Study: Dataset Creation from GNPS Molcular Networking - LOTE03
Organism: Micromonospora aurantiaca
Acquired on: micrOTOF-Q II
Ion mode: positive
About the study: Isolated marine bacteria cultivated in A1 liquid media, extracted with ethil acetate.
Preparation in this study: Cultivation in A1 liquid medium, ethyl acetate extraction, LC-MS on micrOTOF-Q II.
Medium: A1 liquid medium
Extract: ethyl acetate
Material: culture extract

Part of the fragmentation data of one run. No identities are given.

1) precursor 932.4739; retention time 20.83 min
871.417|13;865.252|14;858.410|22;857.408|100;856.417|86;839.391|39;838.407|28;825.343|16;806.346|15;750.326|12;749.270|24;545.259|11;538.264|20;462.229|13;430.208|23;402.255|12;359.170|15;339.196|12;331.142|15;326.281|13;319.158|14;304.159|15;288.137|13;273.140|13;272.123|12;257.160|11;178.054|11;151.050|11

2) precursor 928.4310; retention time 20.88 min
856.381|16;855.394|100;837.380|46;749.363|9;729.362|8;728.355|9;727.386|14;726.376|22;725.382|14;709.341|7;708.345|10;582.333|9;581.276|6;580.299|7;550.302|7;538.269|9;535.299|11;506.231|8;497.245|9;490.233|8;468.226|8;359.157|10;349.141|9;330.185|9;321.128|7;305.116|8;303.179|11;290.135|7

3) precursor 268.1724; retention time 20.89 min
268.173|100;266.150|3;255.313|3;255.084|6;253.091|4;157.106|4;155.056|4;143.075|4;130.057|9;119.087|2;117.060|4;109.086|4;105.069|5;98.977|5

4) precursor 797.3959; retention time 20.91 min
797.389|21;781.385|22;780.388|100;779.634|9;779.381|84;767.375|7;749.354|8;748.364|11;692.362|9;660.325|16;619.308|8;498.243|34;497.241|66;480.231|15;479.239|29;478.236|15;460.225|7;448.220|10;432.235|13;391.199|10;376.172|10;373.198|10;372.191|36;360.181|9;359.168|11;301.162|8;288.136|19;273.155|9

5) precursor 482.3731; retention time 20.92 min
482.377|44;480.322|20;466.366|44;465.351|100;464.288|13;447.386|13;445.335|19;427.329|19;418.294|16;417.269|51;416.275|92;409.276|13;408.307|16;399.267|20;398.272|44;387.340|13;314.172|13;309.239|13;301.262|13;292.144|48;268.143|22;260.179|15;157.123|60;123.067|13;117.083|19;115.079|27;114.049|13;99.082|13

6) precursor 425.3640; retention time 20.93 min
423.295|22;410.303|12;410.222|10;409.274|16;408.354|14;407.357|37;407.188|17;405.243|10;389.348|57;385.073|11;383.059|10;374.259|15;373.242|13;372.132|11;356.295|14;355.262|22;342.096|11;335.248|10;324.229|11;309.283|100;300.170|13;289.225|16;287.113|15;281.144|20;272.120|14;258.127|13;106.073|12;91.047|10

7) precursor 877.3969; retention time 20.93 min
862.472|59;834.473|53;762.394|42;732.345|100;719.336|51;645.288|61;635.787|57;586.321|56;575.239|39;561.279|62;544.199|42;513.239|45;490.385|39;464.344|50;462.360|42;432.194|51;430.214|53;400.155|58;394.189|50;383.167|58;382.177|88;372.244|51;369.210|38;350.096|43;338.124|55;330.139|62;327.297|41;312.111|41

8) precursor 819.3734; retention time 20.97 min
819.376|100;790.359|19;789.345|39;788.356|22;660.303|32;659.300|52;644.282|8;603.226|9;525.252|9;456.215|10;429.262|8;382.174|19;370.180|10;355.178|10;354.180|16;342.142|10;329.104|8;314.110|26;313.116|11;312.163|10;311.153|10;310.099|8;298.111|8;297.115|10;296.131|8;295.146|17;283.107|9;270.087|11

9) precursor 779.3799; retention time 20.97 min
765.326|9;764.365|7;763.356|23;737.353|7;675.312|21;636.337|6;570.355|6;536.494|7;483.252|8;481.216|10;464.224|100;462.227|11;460.237|13;451.266|7;447.253|10;446.249|9;428.249|7;409.247|7;375.160|8;373.257|16;372.172|12;356.262|7;330.157|6;321.252|6;319.181|8;318.153|10;275.145|10;132.075|6

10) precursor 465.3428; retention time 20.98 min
463.345|6;447.262|5;432.333|4;415.301|4;414.321|15;413.312|84;412.302|18;411.293|100;404.196|6;396.303|6;395.296|23;394.278|12;393.272|25;295.211|4;269.194|7;145.101|4;107.088|5;95.088|4;93.067|5

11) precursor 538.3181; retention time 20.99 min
538.326|40;536.450|15;536.274|17;520.316|19;504.275|9;484.312|8;483.305|11;403.235|8;402.241|28;401.224|100;399.206|31;384.215|19;383.231|28;365.239|8;330.214|8;320.165|7;303.110|33;289.095|8;285.106|8;277.093|16;273.168|10;272.155|7;265.090|10;259.091|12;150.058|8;132.047|11;120.044|14;106.088|9

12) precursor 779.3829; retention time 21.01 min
779.392|22;764.342|24;763.342|20;749.354|16;675.316|15;620.300|13;619.327|11;483.229|12;481.223|10;464.901|10;464.220|100;463.192|17;462.209|13;446.290|9;432.232|13;403.154|9;377.176|9;375.163|14;373.247|9;372.195|23;320.147|16;306.151|12;304.140|11;299.120|9;275.143|25;273.148|14;120.086|9;105.061|10

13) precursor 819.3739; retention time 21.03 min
819.372|100;790.358|30;789.357|47;788.351|22;661.307|11;660.308|47;659.299|66;553.245|9;455.236|8;449.175|8;413.181|10;396.191|8;394.195|8;383.167|16;382.181|26;370.172|18;355.176|20;354.193|23;343.150|9;342.150|9;314.118|23;313.116|12;312.146|12;311.135|8;298.109|12;297.128|8;296.130|8;295.139|21

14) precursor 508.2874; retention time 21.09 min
506.484|15;506.341|22;491.305|22;490.290|21;489.290|18;474.333|23;471.334|16;457.282|13;413.314|23;412.205|16;383.241|16;370.251|56;369.248|100;356.179|13;354.204|14;352.222|28;351.223|30;349.291|30;341.220|17;333.222|16;331.214|15;329.255|18;326.250|14;325.224|25;297.088|13;291.217|16;288.116|13;284.079|14

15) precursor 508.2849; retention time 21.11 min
506.290|61;491.324|23;489.309|10;456.293|10;455.357|10;448.239|8;415.316|12;371.253|27;370.250|37;369.241|100;354.296|8;352.217|19;351.230|43;346.231|10;341.207|10;325.277|13;309.222|8;307.282|8;304.145|9;301.201|10;268.129|8;147.109|8;130.059|11;117.086|14;108.036|10;105.070|9;97.063|15;95.081|9

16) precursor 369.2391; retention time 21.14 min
367.401|21;353.372|19;352.231|37;351.256|32;339.162|20;335.245|22;333.242|28;327.202|19;325.192|21;317.241|23;315.249|27;313.216|26;312.207|28;311.203|100;309.228|31;308.210|19;295.114|21;283.255|53;279.146|20;277.199|23;269.094|20;265.190|20;183.131|23;120.920|18;115.057|20;111.032|19;105.067|19;91.044|18

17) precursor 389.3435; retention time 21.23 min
389.341|100;387.289|7;374.294|5;371.325|8;371.247|6;361.350|7;353.260|5;352.243|5;343.327|7;339.146|5;337.252|6;331.088|4;326.290|5;325.254|10;295.234|4;291.218|5;283.206|6;277.214|14;265.232|4;261.207|4;149.064|4;135.115|5;130.022|4;121.030|8;119.083|6;105.070|9;93.068|8;92.052|4

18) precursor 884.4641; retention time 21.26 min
869.416|19;868.388|7;843.379|7;842.399|7;841.414|89;840.414|100;839.357|31;838.352|8;810.388|13;809.379|29;797.359|8;720.299|16;529.240|14;520.327|8;511.244|9;482.243|17;481.243|19;478.257|9;477.272|21;476.261|20;360.160|9;359.147|7;317.157|7;315.178|12;287.169|13;273.166|12;259.238|7;134.100|18

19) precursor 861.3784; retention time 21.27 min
847.592|20;846.340|18;845.372|45;844.340|20;832.383|20;831.346|32;820.411|16;819.403|55;818.391|100;817.383|16;788.400|19;787.391|20;763.363|17;762.363|18;658.321|19;498.238|20;497.243|23;487.234|18;486.257|18;483.365|16;471.246|35;470.238|42;339.129|18;328.116|16;314.129|32;313.133|26;311.132|23;310.158|17

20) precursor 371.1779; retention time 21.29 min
371.178|100;369.245|1;355.266|1;354.170|4;353.167|15;335.235|1;327.193|1;326.166|1;325.189|1;314.114|1;313.099|4;296.109|1;295.107|2;283.106|1;282.106|2;281.111|3;271.112|1;270.113|5;269.105|17;268.098|10;267.093|4;266.080|1;256.099|1;255.093|1;95.078|1

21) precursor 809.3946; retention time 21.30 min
809.389|31;793.356|14;780.360|10;779.349|7;778.369|4;767.402|10;766.408|12;765.413|10;521.263|6;520.251|5;481.246|7;477.260|7;476.253|25;453.238|14;452.245|58;451.236|100;348.177|5;316.174|5;301.176|5;290.150|4;288.137|7;287.167|8;274.136|6;273.126|13;134.097|9

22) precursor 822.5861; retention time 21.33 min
822.579|16;808.386|17;807.357|58;806.543|13;806.339|16;781.385|19;780.370|19;779.366|17;719.341|19;678.308|46;520.248|19;506.251|20;497.243|20;477.264|25;476.254|56;467.229|52;466.215|16;465.222|100;400.198|16;331.107|24;315.170|20;304.123|19;301.154|15;288.143|36;287.152|18;269.164|13;259.172|15;134.104|19

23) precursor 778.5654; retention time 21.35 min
778.562|100;763.544|8;763.286|9;762.533|15;761.510|36;745.336|5;703.419|6;673.496|6;654.375|6;641.377|5;606.560|6;529.331|6;525.409|6;521.318|5;459.308|10;451.198|6;428.265|5;411.326|6;398.270|5;397.285|5;353.226|7;351.266|8;332.149|10;309.218|6;301.150|6;296.071|7;283.210|7;111.048|7

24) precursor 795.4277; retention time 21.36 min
781.363|13;780.376|25;779.378|89;766.385|14;749.366|14;692.382|17;691.335|15;660.340|13;659.258|13;523.787|14;521.234|14;498.252|25;497.456|13;497.243|44;478.255|14;477.256|45;476.261|100;432.216|19;389.129|13;376.170|14;358.221|14;351.350|13;315.162|12;291.171|14;288.149|29;273.155|22;259.171|18;252.978|15

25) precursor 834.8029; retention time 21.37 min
808.384|40;807.378|23;795.412|19;763.388|6;520.247|10;481.249|100;476.257|40;451.237|4;449.222|5;359.168|8;315.166|7;288.134|10;287.172|8;273.145|4;259.178|5;134.099|41;120.081|4

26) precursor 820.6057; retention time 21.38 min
820.596|18;806.366|9;805.550|9;805.376|10;780.387|17;779.385|39;678.320|27;662.296|12;521.218|15;520.247|40;476.254|62;466.227|25;465.215|100;455.321|11;451.222|14;420.238|10;359.161|21;357.115|12;333.183|9;331.118|18;303.176|12;289.109|11;287.188|15;287.099|20;275.187|11;273.141|11;269.170|12;134.102|18

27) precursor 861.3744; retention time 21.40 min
820.403|33;819.387|64;818.389|100;817.380|22;762.377|24;703.318|20;702.303|38;673.353|21;658.318|45;657.324|49;629.294|20;587.285|30;541.280|27;487.249|23;472.245|29;471.245|33;470.247|48;466.255|20;443.189|22;441.235|21;415.217|30;413.199|24;373.153|19;371.167|25;326.279|20;324.184|21;314.126|20;313.119|37

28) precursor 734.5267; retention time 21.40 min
734.536|100;732.541|21;718.500|7;717.511|32;716.525|6;715.523|12;702.368|9;701.375|4;620.279|4;594.331|7;586.781|4;537.744|4;481.239|19;450.236|4;449.225|7;414.235|13;407.316|4;405.220|4;399.211|5;366.191|4;349.258|7;348.155|4;329.337|4;309.190|5;291.215|6;288.142|9;280.119|4;117.093|4

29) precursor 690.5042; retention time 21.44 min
690.501|100;688.536|9;675.495|13;674.505|21;673.705|7;673.465|43;555.268|5;547.391|6;529.346|6;462.284|5;461.342|6;460.279|6;450.178|5;383.272|5;376.660|6;374.315|6;369.206|6;359.168|5;330.234|5;320.232|5;315.150|5;309.177|7;277.093|6;276.077|6;227.203|5;161.074|5;97.061|5;95.075|5

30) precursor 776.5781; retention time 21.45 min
776.585|100;762.521|12;761.539|18;760.538|49;759.577|34;741.467|8;724.517|11;635.410|10;614.395|25;581.255|8;532.332|9;523.412|10;466.361|10;458.226|9;442.313|8;407.306|32;395.215|8;349.258|48;335.211|10;333.151|11;325.172|8;316.139|12;299.133|11;292.225|10;291.306|11;291.212|10;105.063|10;103.073|12

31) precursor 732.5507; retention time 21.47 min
732.550|100;718.543|4;717.502|6;716.521|16;715.528|11;702.370|9;628.734|4;625.370|5;578.510|5;566.254|4;558.276|4;523.402|11;481.247|11;451.297|4;432.279|5;408.303|5;407.291|16;398.153|4;390.271|4;378.375|4;367.245|7;352.254|4;307.273|4;292.224|4;291.223|23;283.175|4;271.207|4;268.093|4

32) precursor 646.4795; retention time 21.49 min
646.481|100;631.476|15;630.423|22;629.463|42;626.392|11;512.303|11;503.294|18;493.291|15;487.308|11;486.286|25;476.326|17;475.282|11;445.277|15;438.281|10;428.340|13;402.248|10;397.283|12;381.265|11;366.346|10;353.236|13;335.200|10;328.191|11;313.237|10;312.307|10;311.151|10;254.076|10;133.114|13;95.099|11

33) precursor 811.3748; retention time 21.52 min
811.385|41;795.377|24;794.368|100;793.357|70;781.352|19;765.352|8;762.354|8;676.334|11;675.313|10;674.315|26;673.320|12;634.300|10;633.281|8;498.263|8;497.241|14;481.239|10;480.236|8;479.247|9;453.243|14;387.185|16;386.171|18;377.169|8;376.168|13;361.199|8;315.123|12;288.138|22;273.126|14;134.107|10

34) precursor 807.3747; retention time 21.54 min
807.381|8;793.360|31;766.424|6;765.404|22;538.254|5;520.241|15;477.260|9;476.257|45;452.243|29;451.241|100;449.236|4;348.174|5;315.168|8;290.152|6;289.138|4;288.133|11;287.169|7;273.134|12;259.176|8;134.100|14;120.082|6

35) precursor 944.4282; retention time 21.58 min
928.458|20;927.381|17;839.374|21;807.357|12;744.371|21;743.368|95;742.380|100;741.373|26;725.357|21;724.353|40;723.348|18;636.372|13;598.319|23;597.311|34;596.297|22;499.224|18;498.240|42;497.245|22;479.222|13;449.207|14;377.176|20;350.115|19;349.122|12;321.119|12;317.154|13;316.164|26;289.144|13;288.131|11

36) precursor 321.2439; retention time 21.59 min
306.136|18;305.872|19;304.030|20;303.217|14;301.168|19;289.128|19;288.180|24;287.332|12;287.217|17;286.942|9;285.185|15;284.103|13;273.245|17;268.179|15;267.172|100;258.237|8;155.089|24;123.079|38;107.089|24;105.066|20;104.051|26;97.059|30;93.066|18

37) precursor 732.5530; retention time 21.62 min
732.545|100;730.600|3;717.517|4;716.547|11;715.525|24;574.278|2;541.397|4;484.353|3;465.347|7;425.318|3;408.315|2;407.304|7;393.213|3;387.207|3;379.255|4;369.216|2;367.282|3;362.185|2;350.267|4;349.253|13;347.214|2;309.238|2;292.223|4;291.213|10;273.180|2;175.129|3;117.092|4;109.030|1

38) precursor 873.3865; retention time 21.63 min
845.364|55;844.363|91;833.338|100;715.323|30;714.314|76;713.289|30;669.299|32;642.280|27;628.285|38;615.237|27;613.285|32;602.329|29;544.178|28;543.228|33;527.240|38;483.177|34;468.200|32;432.203|30;400.206|34;383.167|38;366.166|28;365.183|26;358.154|36;343.129|28;314.120|50;313.107|63;288.126|31;270.120|41

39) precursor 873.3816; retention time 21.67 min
845.373|48;844.375|100;833.387|91;714.317|91;713.285|56;699.263|34;686.265|42;669.281|34;658.275|40;583.273|37;543.221|82;542.208|35;528.238|71;527.247|60;526.221|34;431.205|48;407.136|34;383.162|53;382.155|41;368.154|43;366.179|60;358.370|35;323.126|41;322.107|41;314.119|58;313.118|70;269.145|48;126.053|37

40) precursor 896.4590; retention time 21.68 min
854.374|49;853.408|59;852.383|53;851.363|100;833.345|34;823.389|18;822.403|27;821.391|25;820.367|19;732.350|22;661.264|18;635.335|23;534.242|32;533.270|18;532.232|37;529.242|27;482.225|29;481.243|23;416.174|18;371.156|34;344.164|22;343.153|26;341.168|24;315.177|53;288.123|25;134.095|39;118.072|18;104.075|26

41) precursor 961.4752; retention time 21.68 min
946.429|30;945.497|50;944.474|100;943.442|19;931.465|39;930.419|23;913.457|21;912.432|54;839.390|19;825.411|39;824.392|20;821.430|17;669.328|18;618.275|18;536.230|18;498.252|18;483.239|26;482.248|41;465.216|18;440.206|19;376.160|22;364.187|19;353.113|20;326.188|21;315.160|20;300.143|18;288.131|27;110.054|21

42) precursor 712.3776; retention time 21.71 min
482.245|6;481.245|19;394.220|32;393.221|100;134.100|8

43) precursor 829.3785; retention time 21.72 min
829.380|13;813.374|24;812.362|35;811.353|16;799.370|36;798.356|100;797.374|51;781.345|26;780.350|43;779.338|51;694.332|12;693.292|23;692.322|37;691.318|18;488.215|13;484.239|13;454.213|19;418.174|12;400.198|19;390.173|18;369.214|12;363.171|16;348.141|14;330.139|13;292.143|17;274.163|14;273.157|39;120.079|14

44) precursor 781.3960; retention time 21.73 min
763.338|12;752.340|11;751.357|29;750.381|22;732.334|20;647.300|13;592.538|12;565.297|10;564.335|10;477.375|14;477.269|26;476.253|71;469.227|17;468.236|72;467.232|100;465.230|13;464.219|37;455.230|12;454.266|10;449.175|14;435.221|11;419.266|10;395.359|12;360.157|11;315.932|10;315.195|25;287.168|30;274.122|14

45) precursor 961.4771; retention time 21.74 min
946.438|69;944.469|89;931.461|100;928.400|45;913.460|50;912.455|50;840.379|50;825.403|48;824.437|40;720.399|44;693.350|41;618.297|53;498.226|39;481.238|63;467.214|39;466.200|38;465.249|48;463.223|42;407.056|44;372.147|50;357.131|41;353.179|48;343.083|41;327.164|41;319.249|44;316.167|57;302.166|58;287.184|61

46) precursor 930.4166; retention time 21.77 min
914.391|100;913.406|44;902.376|32;901.408|39;900.382|39;826.372|36;808.555|24;795.370|37;740.364|40;506.225|22;504.284|37;461.257|26;444.298|25;427.239|23;408.203|33;406.159|22;402.260|21;389.135|22;338.097|24;335.101|46;328.181|22;320.212|25;315.218|21;309.124|44;294.127|25;291.118|22;268.152|21;261.093|22

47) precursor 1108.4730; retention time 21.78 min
1108.469|95;974.411|33;973.416|49;972.430|19;971.413|27;955.394|21;942.396|18;940.411|15;767.336|29;766.356|21;765.356|33;497.252|21;491.191|17;481.252|22;477.179|13;463.198|13;379.107|31;378.102|100;368.115|16;360.182|15;317.133|15;316.134|15;301.155|20;289.143|19;288.140|21;273.128|23;272.124|18;134.098|17

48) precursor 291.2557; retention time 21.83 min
289.128|48;289.030|13;276.095|69;275.223|100;274.153|37;273.157|77;271.170|30;270.789|8;270.154|42;267.881|22;262.183|34;157.032|70;134.070|42;131.078|50;121.082|55;104.064|40;99.077|48;95.086|45;91.056|44

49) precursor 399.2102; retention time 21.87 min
399.208|100;397.333|1;383.264|7;382.191|2;381.203|8;347.245|1;329.128|4;328.122|19;325.208|1;323.238|4;323.124|2;311.116|1;310.113|3;309.099|4;308.097|1;297.117|1;296.288|2;284.132|1;283.124|5;282.115|2;281.111|4;280.103|2;270.142|1;267.094|1;262.159|2;256.136|2;130.068|2;105.063|1

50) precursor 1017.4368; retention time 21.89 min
1017.439|12;1000.430|13;999.428|13;987.434|8;986.421|12;985.420|9;882.389|23;881.393|85;880.389|100;864.381|16;863.385|52;862.381|81;850.374|10;849.371|24;848.370|15;831.372|9;830.346|12;774.348|8;743.324|12;742.325|16;561.220|6;455.198|8;384.150|7;356.165|14;328.155|7;300.141|7;299.137|13;288.141|14

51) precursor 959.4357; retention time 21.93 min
944.427|23;943.422|39;942.438|87;932.391|34;913.408|19;912.473|18;911.413|30;839.358|21;823.343|17;822.355|31;759.385|23;643.304|21;509.187|19;498.251|98;497.233|78;481.203|23;463.205|91;408.179|31;393.252|20;392.211|20;375.212|21;371.249|33;359.187|35;351.117|53;350.111|100;349.092|19;333.084|18;332.109|45
